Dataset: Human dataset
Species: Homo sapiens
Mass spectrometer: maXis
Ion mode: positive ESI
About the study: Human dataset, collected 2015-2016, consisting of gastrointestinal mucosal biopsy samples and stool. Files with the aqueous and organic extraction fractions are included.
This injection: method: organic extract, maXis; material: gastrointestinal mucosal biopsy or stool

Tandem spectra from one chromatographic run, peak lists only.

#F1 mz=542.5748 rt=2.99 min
S (>50%)	133.067
M (15-50%)	102.054 124.063 144.057 177.088 221.106 393.153
W (<15%)	166.070 178.093 188.078 222.111 233.036 349.134 540.553

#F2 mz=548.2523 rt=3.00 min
S (>50%)	102.053 133.068 177.088
M (15-50%)	124.063 146.073 155.077
W (<15%)	117.075 131.050 134.071 144.057 166.065 175.071 221.108 277.059

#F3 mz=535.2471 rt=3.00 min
S (>50%)	102.054 133.068 159.071 177.087
M (15-50%)	124.063 131.053 144.058 146.073 152.963 166.065 175.071 184.051 197.105 244.137

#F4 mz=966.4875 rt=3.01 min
S (>50%)	244.140 296.165 385.202
M (15-50%)	200.081 201.102 314.173 357.211 453.198 470.281 513.246 526.242 726.335 839.407 966.487

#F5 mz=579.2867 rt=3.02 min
S (>50%)	133.071 177.092
M (15-50%)	102.056 124.067 146.077
W (<15%)	111.061 115.063 134.076 144.060 155.082 166.073 168.090 178.097 221.116

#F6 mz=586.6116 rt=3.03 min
S (>50%)	133.072 177.094 343.127
M (15-50%)	102.057 120.068 124.067 144.063 146.080 155.083 166.071 188.083 190.094 221.117
W (<15%)	134.076

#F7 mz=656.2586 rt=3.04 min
S (>50%)	120.072 127.077 133.076 144.067 175.077 177.098 201.108 202.067 203.069 230.060 247.111 260.087
M (15-50%)	166.076 345.168

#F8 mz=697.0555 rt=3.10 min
S (>50%)	133.080 177.104
M (15-50%)	102.063 124.075 144.070 146.087 155.092
W (<15%)	113.053 117.084 166.083 199.117 221.126 232.120 427.211

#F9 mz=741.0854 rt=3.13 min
S (>50%)	133.081 177.106
M (15-50%)	102.063 111.069 124.076 144.073 146.089 155.093 166.085 221.128 265.153
W (<15%)	117.087 168.099 178.107

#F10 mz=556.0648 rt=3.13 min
S (>50%)	102.063 133.081 177.106
M (15-50%)	124.076 142.090 144.071 146.089 166.082 168.099 221.131
W (<15%)	111.070 115.071 131.063 155.093

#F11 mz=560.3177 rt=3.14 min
S (>50%)	102.063 124.077 133.081 177.107
M (15-50%)	131.051 144.071 146.090
W (<15%)	103.033 155.095 188.094 196.077 221.128 232.110 523.254

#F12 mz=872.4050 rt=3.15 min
S (>50%)	260.104
M (15-50%)	127.085 143.116 175.089 175.117 203.083 345.192 373.187 451.225 564.308 793.377
W (<15%)	246.089 261.107 304.160

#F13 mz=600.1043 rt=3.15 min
S (>50%)	133.085 177.110
M (15-50%)	102.066 124.080 146.092
W (<15%)	111.072 144.075 155.097 159.100 166.089 168.105 178.115 188.101 221.137

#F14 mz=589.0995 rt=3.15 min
S (>50%)	102.067 133.085 177.110
M (15-50%)	124.080 144.075 146.092 166.088
W (<15%)	111.073 117.090 134.088 155.097 168.107 188.104 221.139

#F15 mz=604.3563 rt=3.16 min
S (>50%)	133.085 177.110
M (15-50%)	102.067 124.079 144.075 146.093 166.088 188.102
W (<15%)	131.067 155.099 168.105 221.136 525.281 569.308

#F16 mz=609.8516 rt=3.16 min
S (>50%)	133.085
M (15-50%)	102.067 124.080 144.076 146.093 155.097 177.110
W (<15%)	111.071 131.069 166.088 168.105 175.095 188.102 221.136

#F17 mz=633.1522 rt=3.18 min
S (>50%)	133.091
M (15-50%)	102.071 124.085 146.098 177.118
W (<15%)	131.075 134.094 144.082 155.104 166.095 168.112 178.123 188.109 221.146

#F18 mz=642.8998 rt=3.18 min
S (>50%)	133.091 177.118
M (15-50%)	102.071 124.084 144.081 146.099 155.104 166.095
W (<15%)	134.094 168.113 175.103 188.110 199.133 221.146

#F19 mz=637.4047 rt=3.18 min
S (>50%)	133.090 177.118
M (15-50%)	102.071 124.085 144.082 146.099 166.095 188.111 221.145
W (<15%)	134.093 155.105 168.113 190.126 525.305

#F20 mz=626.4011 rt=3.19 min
S (>50%)	623.053
M (15-50%)	133.091 177.118 541.025 624.054
W (<15%)	102.071 124.086 144.083 146.098 155.105 478.007 540.025 542.031 622.051

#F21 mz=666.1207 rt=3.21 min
S (>50%)	133.080 177.104
M (15-50%)	102.063 124.075 146.087 155.092
W (<15%)	131.064 134.083 144.070 168.099 175.087 178.107 221.129 265.152

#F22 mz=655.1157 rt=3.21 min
S (>50%)	102.062 124.074 133.080 177.104
M (15-50%)	144.070 146.087 155.092
W (<15%)	111.068 131.063 166.080 168.097 175.086 210.107 221.127

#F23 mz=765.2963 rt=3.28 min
S (>50%)	133.101 177.132
M (15-50%)	102.079 124.094 146.110 155.116
W (<15%)	117.104 131.084 134.104 144.092 168.125 175.115 199.147 221.162

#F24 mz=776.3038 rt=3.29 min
S (>50%)	133.101 177.132
M (15-50%)	102.079 124.094 146.109 155.116
W (<15%)	117.104 134.105 166.108 168.125 175.116 190.141 199.146 221.163

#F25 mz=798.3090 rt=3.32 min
S (>50%)	133.099 177.129
M (15-50%)	102.077 124.093 146.108 155.114 168.123
W (<15%)	117.103 131.082 144.091 166.104 175.113 199.145 221.158

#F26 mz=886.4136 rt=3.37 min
S (>50%)	133.068 177.088
M (15-50%)	102.054 124.064 146.073 155.078 221.108
W (<15%)	117.075 131.052 144.058 168.084 175.072 190.094 199.097

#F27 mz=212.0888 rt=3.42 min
S (>50%)	105.048 133.037 145.003 188.983 206.989
M (15-50%)	103.031 134.043 146.005 152.032 161.966 179.972 188.026 207.025 207.991

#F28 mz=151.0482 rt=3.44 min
S (>50%)	91.037 105.051
M (15-50%)	92.040 103.035 107.068 108.070 133.040
W (<15%)	59.929 78.065 102.030 106.054 109.086

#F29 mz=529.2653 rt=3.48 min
S (>50%)	102.057 133.071
M (15-50%)	111.062 124.067 138.018 144.063 146.078 152.043 155.083 177.094 221.115 233.047
W (<15%)	174.054 277.067

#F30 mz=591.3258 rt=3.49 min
S (>50%)	102.062 124.074 133.079 177.102
M (15-50%)	146.086 155.091 221.126
W (<15%)	131.062 134.082 144.069 166.082 178.106 196.077 277.084
